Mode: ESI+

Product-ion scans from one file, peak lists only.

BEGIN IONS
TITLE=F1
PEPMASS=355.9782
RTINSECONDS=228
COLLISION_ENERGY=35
179.071 19
214.013 16
214.026 40
258.000 30
258.018 60
265.953 20
265.971 38
276.010 71
283.963 54
283.983 100
294.020 20
294.040 38
337.951 24
337.978 45
END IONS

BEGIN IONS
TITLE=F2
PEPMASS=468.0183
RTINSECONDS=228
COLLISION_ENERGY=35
142.941 100
214.134 7
292.163 7
293.044 14
293.065 30
348.053 31
348.080 55
370.034 17
370.063 27
374.673 6
374.703 11
410.182 6
410.218 11
445.829 6
END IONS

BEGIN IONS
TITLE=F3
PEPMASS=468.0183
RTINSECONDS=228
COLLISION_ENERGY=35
142.941 26
204.001 4
204.013 8
248.025 7
248.041 15
293.065 100
348.053 8
348.080 15
370.034 4
370.063 5
374.673 2
374.703 4
410.182 2
410.217 4
END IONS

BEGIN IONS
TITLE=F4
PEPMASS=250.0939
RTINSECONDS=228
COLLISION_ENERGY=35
98.977 10
137.062 67
186.027 11
190.078 10
193.117 11
193.128 13
208.022 14
208.034 14
225.995 9
226.009 9
232.076 89
232.090 100
234.068 10
234.083 11
END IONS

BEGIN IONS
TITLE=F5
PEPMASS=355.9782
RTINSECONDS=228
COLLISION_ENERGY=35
179.071 17
214.026 32
258.000 18
258.018 37
265.953 15
265.971 26
276.010 52
276.029 100
283.962 38
283.983 72
294.020 16
294.040 30
337.951 16
337.978 32
END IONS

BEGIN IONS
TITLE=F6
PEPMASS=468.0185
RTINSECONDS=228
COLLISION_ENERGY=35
142.941 100
292.162 6
293.065 4
348.053 29
348.080 51
349.083 5
370.034 15
370.064 25
388.027 5
388.846 6
409.199 4
445.790 7
445.829 11
463.841 4
END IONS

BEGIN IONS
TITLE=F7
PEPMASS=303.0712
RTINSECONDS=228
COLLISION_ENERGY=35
127.042 100
128.045 4
198.081 3
198.093 3
END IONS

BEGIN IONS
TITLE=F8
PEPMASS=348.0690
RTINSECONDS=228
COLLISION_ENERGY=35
171.066 4
172.031 100
173.044 14
181.004 7
181.014 18
190.051 4
200.029 5
218.144 3
287.185 4
287.205 7
313.975 2
END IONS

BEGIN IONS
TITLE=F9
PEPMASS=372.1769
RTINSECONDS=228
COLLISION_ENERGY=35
178.134 4
196.097 6
196.144 100
197.148 7
240.134 4
255.966 7
256.871 3
273.897 4
274.881 7
END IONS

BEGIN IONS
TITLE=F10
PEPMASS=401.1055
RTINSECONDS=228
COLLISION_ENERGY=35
224.092 2
225.073 100
226.077 6
226.144 3
268.104 9
302.946 11
309.928 2
320.956 5
341.018 3
357.225 4
373.913 2
END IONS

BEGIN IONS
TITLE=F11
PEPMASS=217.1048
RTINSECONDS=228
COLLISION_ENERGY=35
112.076 28
129.102 12
136.076 82
137.079 35
138.091 18
157.097 19
171.022 14
171.113 12
175.054 36
190.072 15
198.112 25
199.108 100
200.071 22
200.118 17
END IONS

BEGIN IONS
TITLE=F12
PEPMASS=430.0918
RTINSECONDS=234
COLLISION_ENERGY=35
169.133 9
170.137 7
213.123 3
254.059 100
254.101 5
254.137 3
255.062 7
272.995 2
298.114 23
301.859 6
332.007 5
332.919 4
333.050 3
350.017 4
END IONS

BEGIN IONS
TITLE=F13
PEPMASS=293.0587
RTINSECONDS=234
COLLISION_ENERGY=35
161.075 2
204.003 100
205.006 5
205.019 3
232.033 4
232.048 4
249.030 5
END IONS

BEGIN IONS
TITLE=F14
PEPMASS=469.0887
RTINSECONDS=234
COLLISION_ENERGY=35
204.013 12
276.038 3
293.044 100
424.083 2
END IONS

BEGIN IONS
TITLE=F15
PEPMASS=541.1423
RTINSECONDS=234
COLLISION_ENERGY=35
182.027 7
208.043 10
271.075 100
272.078 8
329.156 3
366.049 12
382.021 3
382.983 22
384.060 15
426.246 3
443.116 9
494.061 4
498.029 10
523.059 3
END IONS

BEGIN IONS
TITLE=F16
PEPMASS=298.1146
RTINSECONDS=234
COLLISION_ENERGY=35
166.016 100
166.977 2
167.016 2
END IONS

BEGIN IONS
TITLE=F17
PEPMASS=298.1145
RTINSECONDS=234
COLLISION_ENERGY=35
166.037 100
166.973 2
END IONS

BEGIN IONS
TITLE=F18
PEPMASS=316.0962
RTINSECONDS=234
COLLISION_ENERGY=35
100.024 14
158.031 11
204.045 16
204.058 23
213.076 100
214.066 6
214.079 7
256.862 7
256.879 7
274.872 16
274.891 15
298.045 5
298.065 6
299.082 6
END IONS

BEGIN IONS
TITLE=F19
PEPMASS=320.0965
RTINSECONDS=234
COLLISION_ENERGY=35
187.999 100
188.975 6
END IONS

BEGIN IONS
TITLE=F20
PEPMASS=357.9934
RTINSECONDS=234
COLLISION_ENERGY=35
181.047 15
182.081 30
182.117 10
216.036 18
255.966 10
260.026 77
278.037 88
298.973 16
315.983 14
316.984 18
335.128 9
339.983 100
341.073 15
357.994 83
END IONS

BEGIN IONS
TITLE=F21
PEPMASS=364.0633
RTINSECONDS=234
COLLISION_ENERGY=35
136.041 24
177.036 7
178.003 4
186.026 5
193.065 12
211.076 29
244.053 3
276.026 4
289.039 100
290.021 3
290.043 7
318.044 9
319.071 6
346.064 3
END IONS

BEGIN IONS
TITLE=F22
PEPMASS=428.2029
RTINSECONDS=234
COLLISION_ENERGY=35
169.133 100
170.137 6
252.123 5
263.946 5
309.021 7
327.032 10
328.187 10
331.004 48
341.939 14
349.014 47
359.949 7
410.192 12
410.960 5
411.944 11
END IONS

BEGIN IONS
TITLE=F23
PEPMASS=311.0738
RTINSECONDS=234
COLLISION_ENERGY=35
100.076 3
135.042 100
136.045 4
166.086 3
169.134 10
181.011 3
181.064 5
199.021 35
213.124 4
264.123 3
288.901 3
292.118 11
293.122 3
293.149 3
END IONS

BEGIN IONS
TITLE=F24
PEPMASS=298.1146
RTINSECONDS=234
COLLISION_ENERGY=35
165.996 100
END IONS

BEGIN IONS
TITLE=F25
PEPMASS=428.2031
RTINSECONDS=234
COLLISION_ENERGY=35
169.134 100
170.137 6
252.123 3
253.069 3
298.049 2
298.151 4
318.922 2
328.187 10
359.029 4
410.192 12
END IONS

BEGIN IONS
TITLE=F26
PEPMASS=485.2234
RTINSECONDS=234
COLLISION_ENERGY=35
283.129 10
286.140 100
287.143 11
343.161 19
386.965 12
399.180 19
418.686 19
425.005 16
427.691 50
428.192 19
457.215 21
476.217 87
476.719 41
477.219 10
END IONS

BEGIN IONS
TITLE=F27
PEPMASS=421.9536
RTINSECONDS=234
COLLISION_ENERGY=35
246.112 4
279.996 38
309.021 4
322.999 3
323.984 15
324.994 100
327.032 5
334.921 14
341.996 23
377.020 8
381.012 4
382.022 8
402.982 7
403.976 7
END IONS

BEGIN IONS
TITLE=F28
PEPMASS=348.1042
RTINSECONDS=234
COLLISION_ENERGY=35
172.072 100
173.075 4
229.068 2
269.056 3
331.064 5
331.128 3
END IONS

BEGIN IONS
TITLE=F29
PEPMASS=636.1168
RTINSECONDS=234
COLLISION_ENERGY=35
240.000 3
309.022 28
327.032 30
328.035 2
384.060 2
460.085 100
461.088 11
485.053 3
549.085 14
618.106 9
END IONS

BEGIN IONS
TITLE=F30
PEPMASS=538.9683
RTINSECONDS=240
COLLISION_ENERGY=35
173.043 9
305.086 46
306.089 4
352.063 4
392.909 3
406.925 100
407.927 5
418.131 8
440.905 2
440.943 2
520.116 8
END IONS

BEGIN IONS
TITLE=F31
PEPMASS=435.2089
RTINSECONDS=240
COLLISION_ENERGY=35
185.092 4
241.031 5
258.097 11
259.100 13
302.947 14
317.196 6
321.934 5
341.169 8
356.170 38
371.131 7
397.693 9
399.690 100
400.192 42
400.693 7
END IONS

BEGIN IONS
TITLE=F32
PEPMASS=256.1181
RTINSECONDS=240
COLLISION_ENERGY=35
196.948 7
196.960 8
197.038 100
198.042 6
198.054 7
210.106 8
210.119 9
214.958 10
214.971 10
238.063 9
238.079 9
238.114 5
240.079 6
240.095 6
END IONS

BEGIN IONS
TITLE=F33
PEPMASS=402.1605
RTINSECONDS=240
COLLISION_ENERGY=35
145.052 33
163.063 53
227.116 31
227.131 69
281.140 20
303.080 16
304.025 13
304.912 16
321.067 55
321.091 100
322.095 10
339.077 15
339.103 25
383.986 17
END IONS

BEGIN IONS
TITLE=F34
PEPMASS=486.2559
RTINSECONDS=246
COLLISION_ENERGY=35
246.171 26
246.187 14
351.150 13
351.178 23
369.160 26
369.189 44
371.877 16
387.201 100
440.228 14
440.267 21
450.211 13
450.252 21
468.221 55
469.260 15
END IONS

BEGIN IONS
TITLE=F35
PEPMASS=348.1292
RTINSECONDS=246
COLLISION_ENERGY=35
122.036 3
137.060 100
138.063 5
172.072 9
194.066 4
331.127 3
END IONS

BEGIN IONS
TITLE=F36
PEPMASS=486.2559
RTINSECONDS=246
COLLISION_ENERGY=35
246.171 46
246.187 100
351.150 23
351.178 40
369.160 44
369.189 76
371.877 37
387.169 63
440.228 23
440.267 37
450.212 22
450.252 35
468.221 32
469.261 24
END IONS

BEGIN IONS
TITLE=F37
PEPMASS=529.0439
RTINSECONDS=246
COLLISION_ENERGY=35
262.039 5
278.034 11
304.049 4
306.029 30
324.039 8
352.070 4
353.011 12
366.050 100
367.053 8
371.022 18
383.030 9
384.060 92
385.064 10
430.967 5
END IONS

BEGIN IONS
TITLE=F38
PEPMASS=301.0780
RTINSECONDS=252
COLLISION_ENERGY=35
125.071 2
169.036 100
170.039 3
212.038 4
221.012 4
221.074 2
238.053 2
259.108 12
283.076 4
283.129 5
END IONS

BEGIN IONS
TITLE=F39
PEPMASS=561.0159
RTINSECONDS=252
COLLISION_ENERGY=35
480.980 100
481.938 16
END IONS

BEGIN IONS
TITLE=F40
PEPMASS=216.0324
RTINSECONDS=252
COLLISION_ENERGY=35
136.068 100
196.962 2
END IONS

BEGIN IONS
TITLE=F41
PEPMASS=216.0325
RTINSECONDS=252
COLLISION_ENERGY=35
136.026 100
196.979 4
END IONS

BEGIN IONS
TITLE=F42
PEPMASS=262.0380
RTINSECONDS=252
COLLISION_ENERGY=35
182.124 12
216.025 100
216.948 9
244.952 7
END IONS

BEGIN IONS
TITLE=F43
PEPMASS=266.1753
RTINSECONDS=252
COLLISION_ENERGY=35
195.016 49
195.028 52
203.073 41
203.085 44
220.079 31
221.031 79
221.045 83
221.122 26
221.135 28
248.051 47
248.069 100
248.085 84
248.099 28
248.157 27
END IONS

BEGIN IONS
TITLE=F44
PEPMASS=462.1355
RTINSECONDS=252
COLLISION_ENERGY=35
154.061 100
202.107 8
262.074 9
284.111 10
285.114 13
286.113 6
303.980 6
316.121 13
334.935 8
352.946 5
427.153 7
443.181 6
444.058 7
445.163 58
END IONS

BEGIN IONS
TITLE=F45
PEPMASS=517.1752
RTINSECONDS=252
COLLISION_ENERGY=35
306.028 8
311.928 7
318.017 5
346.012 8
349.085 39
350.088 5
366.051 21
366.112 100
367.115 14
384.060 28
421.015 14
438.042 24
442.928 4
500.972 14
END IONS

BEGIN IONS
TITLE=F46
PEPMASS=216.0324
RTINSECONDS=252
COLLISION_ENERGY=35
135.999 100
END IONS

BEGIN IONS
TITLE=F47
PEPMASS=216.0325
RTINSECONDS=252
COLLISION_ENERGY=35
136.020 100
END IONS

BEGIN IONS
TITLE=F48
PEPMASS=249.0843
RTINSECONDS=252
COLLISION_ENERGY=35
136.065 54
152.036 100
168.070 77
169.073 28
186.016 24
186.027 26
207.986 20
207.998 20
225.995 32
226.009 32
230.110 42
230.125 33
231.067 64
231.082 62
END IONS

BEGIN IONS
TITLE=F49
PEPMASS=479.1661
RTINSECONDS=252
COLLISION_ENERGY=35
152.071 100
153.074 6
224.001 4
272.975 14
303.081 5
303.957 9
320.009 6
328.103 34
381.013 28
382.022 30
391.083 4
400.033 6
403.004 6
462.019 5
END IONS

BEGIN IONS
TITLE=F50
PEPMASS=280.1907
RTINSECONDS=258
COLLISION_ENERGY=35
140.034 5
182.105 5
199.021 9
200.025 12
206.152 4
258.007 4
261.221 5
262.060 8
262.107 5
262.143 10
262.180 23
263.067 4
263.102 3
264.073 100
END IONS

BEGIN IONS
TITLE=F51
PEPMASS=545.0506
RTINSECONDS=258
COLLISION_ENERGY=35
284.029 3
465.069 61
465.112 100
465.144 6
466.072 7
466.115 12
END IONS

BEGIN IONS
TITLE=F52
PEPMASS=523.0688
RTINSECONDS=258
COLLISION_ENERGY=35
182.085 46
183.088 3
443.089 64
443.129 100
443.159 6
444.131 12
END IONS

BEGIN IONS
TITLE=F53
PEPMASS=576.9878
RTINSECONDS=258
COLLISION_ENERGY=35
495.924 4
496.962 100
497.920 22
END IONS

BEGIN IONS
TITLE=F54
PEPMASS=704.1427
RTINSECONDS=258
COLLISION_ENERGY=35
443.089 45
443.128 71
500.255 11
523.007 11
523.130 12
524.043 16
524.094 25
605.947 10
606.010 25
607.006 14
624.149 70
624.214 100
625.152 10
625.217 14
END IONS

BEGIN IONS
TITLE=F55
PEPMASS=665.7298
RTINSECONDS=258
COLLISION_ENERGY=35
612.697 11
613.196 8
625.704 11
626.201 11
634.711 52
635.211 36
635.713 9
643.716 53
644.217 31
647.717 21
648.219 17
656.724 100
657.224 53
657.725 9
END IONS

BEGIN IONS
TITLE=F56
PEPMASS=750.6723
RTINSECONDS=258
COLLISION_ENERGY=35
286.127 14
286.148 28
613.589 87
613.924 70
613.988 100
614.257 38
614.322 55
614.656 14
682.008 11
688.013 15
742.296 17
742.380 24
742.796 12
742.881 16
END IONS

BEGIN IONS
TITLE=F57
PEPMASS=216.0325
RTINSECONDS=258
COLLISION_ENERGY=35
136.013 100
END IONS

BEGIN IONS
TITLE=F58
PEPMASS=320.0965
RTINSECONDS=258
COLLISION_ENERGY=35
144.068 2
188.058 100
189.061 3
240.996 3
257.997 3
258.014 6
261.120 3
261.138 6
301.967 2
301.991 2
END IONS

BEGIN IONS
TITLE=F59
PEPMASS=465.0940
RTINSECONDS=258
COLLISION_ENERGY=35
205.071 3
284.008 100
285.011 6
285.031 12
385.119 10
385.151 17
END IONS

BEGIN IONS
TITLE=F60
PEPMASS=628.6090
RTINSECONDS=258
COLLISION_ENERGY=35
217.082 23
245.077 37
523.573 19
541.248 19
541.583 16
547.252 100
547.586 78
547.920 34
555.276 29
584.263 24
584.597 20
612.789 16
616.602 28
616.934 27
END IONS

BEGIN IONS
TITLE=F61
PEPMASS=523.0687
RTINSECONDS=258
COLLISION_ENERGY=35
165.058 3
182.085 70
183.088 4
262.045 3
363.138 4
443.089 100
444.092 3
END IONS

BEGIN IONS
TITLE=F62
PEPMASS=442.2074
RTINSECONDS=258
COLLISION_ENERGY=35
266.175 100
267.179 9
312.068 2
382.022 6
END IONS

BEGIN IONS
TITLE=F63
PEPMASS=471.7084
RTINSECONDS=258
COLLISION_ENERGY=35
181.061 17
199.071 9
217.082 62
245.077 100
246.080 9
295.177 27
316.114 21
351.088 10
356.032 7
447.943 8
454.000 7
462.703 21
462.952 28
463.202 17
END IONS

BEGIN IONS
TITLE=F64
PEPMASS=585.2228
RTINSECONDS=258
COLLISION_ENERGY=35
220.118 9
258.065 12
276.075 13
349.085 38
366.112 54
367.116 7
380.012 11
384.060 5
409.128 100
410.020 7
410.131 11
427.046 13
455.097 8
567.150 22
END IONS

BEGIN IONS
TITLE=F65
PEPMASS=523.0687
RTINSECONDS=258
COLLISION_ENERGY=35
165.057 7
182.074 3
183.088 4
262.045 3
363.138 6
363.167 3
443.089 100
444.092 3
END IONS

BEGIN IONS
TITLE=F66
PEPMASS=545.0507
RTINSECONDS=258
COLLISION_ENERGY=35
284.009 3
284.029 5
306.010 2
385.150 2
465.069 100
466.072 8
466.115 21
END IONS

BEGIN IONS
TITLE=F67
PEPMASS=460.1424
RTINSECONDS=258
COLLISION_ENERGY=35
284.110 100
285.113 8
417.001 6
END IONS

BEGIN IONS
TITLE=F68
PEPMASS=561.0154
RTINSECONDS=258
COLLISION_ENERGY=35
481.016 100
481.962 4
482.064 3
END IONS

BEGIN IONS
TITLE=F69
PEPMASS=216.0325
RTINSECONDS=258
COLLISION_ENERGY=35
135.986 100
END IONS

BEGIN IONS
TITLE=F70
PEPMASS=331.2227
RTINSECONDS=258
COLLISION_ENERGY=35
100.077 91
101.080 3
144.104 6
155.121 61
156.124 4
170.121 4
188.121 2
189.135 3
203.115 4
267.141 3
272.157 100
273.141 4
273.160 8
285.153 3
END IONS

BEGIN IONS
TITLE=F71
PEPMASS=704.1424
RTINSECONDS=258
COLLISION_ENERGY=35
262.030 4
363.138 4
363.167 6
443.089 21
444.092 5
444.132 8
500.256 4
524.043 20
524.094 29
606.011 4
624.215 100
624.265 6
625.152 11
625.218 17
END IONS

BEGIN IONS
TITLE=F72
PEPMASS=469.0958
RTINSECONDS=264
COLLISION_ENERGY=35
235.080 2
263.053 4
288.083 3
293.063 100
294.067 9
371.931 11
389.941 7
426.843 3
439.085 2
445.813 4
451.145 3
END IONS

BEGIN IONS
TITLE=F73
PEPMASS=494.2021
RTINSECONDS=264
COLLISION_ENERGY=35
282.137 5
282.157 10
283.160 2
300.168 27
301.149 2
301.171 4
318.156 5
318.180 9
477.213 100
477.247 6
END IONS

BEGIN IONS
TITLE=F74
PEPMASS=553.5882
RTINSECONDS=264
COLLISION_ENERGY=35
286.140 35
378.238 91
391.869 29
438.152 28
445.887 62
446.220 23
454.976 24
456.208 45
472.985 23
474.117 19
499.570 100
499.904 89
500.237 29
536.104 21
END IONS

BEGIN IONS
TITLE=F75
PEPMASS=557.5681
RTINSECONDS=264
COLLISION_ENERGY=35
181.061 14
217.082 54
245.077 100
314.085 16
316.113 21
370.073 25
399.187 34
458.739 13
460.162 12
476.954 12
513.222 19
545.561 44
545.893 47
546.226 22
END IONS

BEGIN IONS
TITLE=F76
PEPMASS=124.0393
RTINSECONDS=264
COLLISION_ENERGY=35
95.006 100
END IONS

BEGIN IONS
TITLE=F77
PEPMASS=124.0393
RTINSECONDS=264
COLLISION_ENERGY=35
94.917 100
END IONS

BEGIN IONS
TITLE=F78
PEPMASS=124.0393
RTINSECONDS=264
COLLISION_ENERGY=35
94.930 100
END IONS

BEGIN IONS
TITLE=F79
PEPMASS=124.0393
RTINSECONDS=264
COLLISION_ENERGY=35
94.996 100
END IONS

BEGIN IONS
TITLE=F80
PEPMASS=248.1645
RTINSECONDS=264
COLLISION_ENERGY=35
233.092 100
233.993 4
234.015 3
END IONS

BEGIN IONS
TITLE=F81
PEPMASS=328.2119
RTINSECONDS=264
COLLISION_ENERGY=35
121.103 90
139.114 62
149.098 42
152.073 21
167.101 76
247.974 26
247.991 52
252.138 37
269.127 51
269.146 100
283.959 30
301.008 27
301.971 24
310.101 20
END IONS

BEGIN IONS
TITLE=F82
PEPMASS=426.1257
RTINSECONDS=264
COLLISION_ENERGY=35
136.062 100
232.083 82
245.077 15
250.094 35
251.085 22
251.102 20
276.075 19
279.098 19
329.990 32
364.062 15
366.050 13
384.060 43
408.054 22
408.139 15
END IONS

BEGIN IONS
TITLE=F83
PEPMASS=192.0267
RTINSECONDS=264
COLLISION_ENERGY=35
117.070 20
132.011 33
134.060 93
145.101 100
146.060 24
149.071 21
150.055 27
163.075 40
163.087 23
164.071 27
173.096 20
174.055 26
175.087 19
192.029 23
END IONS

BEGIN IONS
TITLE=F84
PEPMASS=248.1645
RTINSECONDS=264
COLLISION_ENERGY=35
233.105 100
END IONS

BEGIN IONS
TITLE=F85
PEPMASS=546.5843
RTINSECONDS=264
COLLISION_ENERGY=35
384.865 8
438.883 32
439.217 11
448.989 11
486.562 4
492.566 100
492.900 64
493.235 22
493.569 5
495.267 23
495.768 13
496.269 4
502.171 4
529.373 15
END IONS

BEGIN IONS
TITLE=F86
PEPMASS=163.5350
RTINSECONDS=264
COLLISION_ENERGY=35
94.041 44
95.045 2
101.017 93
102.020 3
120.044 100
121.048 7
122.027 10
126.013 10
141.034 9
146.027 4
147.022 6
END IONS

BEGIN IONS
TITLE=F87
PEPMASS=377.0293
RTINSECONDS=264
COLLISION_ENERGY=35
182.016 4
226.008 3
244.003 3
244.019 7
289.058 12
290.061 3
307.069 100
308.050 4
308.073 9
320.018 4
334.053 5
351.061 3
359.002 3
359.031 5
END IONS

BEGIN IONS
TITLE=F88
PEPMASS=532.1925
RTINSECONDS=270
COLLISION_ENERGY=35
146.062 2
170.063 4
188.064 100
189.067 6
189.078 17
206.093 7
206.105 20
223.992 3
224.006 7
291.027 2
382.004 14
382.035 23
400.013 4
400.047 7
END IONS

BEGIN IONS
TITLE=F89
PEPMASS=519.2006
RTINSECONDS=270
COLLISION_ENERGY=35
175.082 68
192.098 40
192.109 100
326.088 4
326.112 5
343.113 11
343.140 19
367.064 4
368.067 5
384.036 4
385.042 7
385.077 5
386.030 5
386.079 6
END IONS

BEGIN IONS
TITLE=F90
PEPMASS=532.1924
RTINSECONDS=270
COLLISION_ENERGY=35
188.026 51
205.034 100
381.996 2
END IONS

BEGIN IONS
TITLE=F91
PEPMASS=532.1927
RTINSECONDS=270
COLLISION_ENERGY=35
189.078 5
205.102 100
206.093 2
206.105 7
224.006 5
291.027 2
400.013 3
400.047 5
END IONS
